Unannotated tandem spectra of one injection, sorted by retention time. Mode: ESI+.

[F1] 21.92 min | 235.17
> (62.983,148)
> (73.010,18)
> (112.073,32)
> (128.954,92)
> (144.993,160)
> (179.108,83)
> (195.102,131)
> (235.170,1000)

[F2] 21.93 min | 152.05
> (87.100,50)
> (88.107,1000)
> (89.110,97)
> (134.112,608)
> (135.115,72)
> (152.048,185)

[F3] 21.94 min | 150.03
> (87.101,78)
> (88.107,1000)
> (121.029,45)
> (134.112,681)
> (150.027,72)

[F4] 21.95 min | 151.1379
> (87.101,61)
> (88.107,1000)
> (134.112,647)
> (151.138,101)

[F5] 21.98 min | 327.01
> (98.985,1000)
> (174.992,510)
> (251.001,185)

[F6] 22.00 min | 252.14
> (69.034,47)
> (98.985,1000)
> (104.108,631)
> (132.102,43)
> (136.062,40)
> (174.993,42)
> (191.852,43)

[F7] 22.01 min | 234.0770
> (62.983,232)
> (88.022,72)
> (112.074,295)
> (133.150,55)
> (144.993,1000)
> (196.981,47)
> (234.077,780)

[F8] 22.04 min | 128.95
> (84.082,1000)

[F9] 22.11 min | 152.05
> (87.101,55)
> (88.107,1000)
> (89.110,86)
> (134.112,586)
> (135.115,80)
> (152.048,103)

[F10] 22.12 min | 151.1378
> (87.101,55)
> (88.107,1000)
> (134.112,650)
> (151.138,103)

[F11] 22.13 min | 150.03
> (87.101,88)
> (88.107,1000)
> (134.112,690)
> (150.027,44)

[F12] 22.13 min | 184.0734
> (60.082,60)
> (86.097,261)
> (125.000,115)
> (184.074,1000)

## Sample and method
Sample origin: Geodermatophilaceae_bacterium
MS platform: Q Exactive
Preparation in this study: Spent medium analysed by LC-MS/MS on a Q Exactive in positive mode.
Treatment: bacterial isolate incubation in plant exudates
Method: Q Exactive, positive mode, LC-MS/MS
Strain: URHA0031
Material: spent medium
Data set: Avena isolates exudates uptake
Tags: Avena, isolates, exudates, uptake
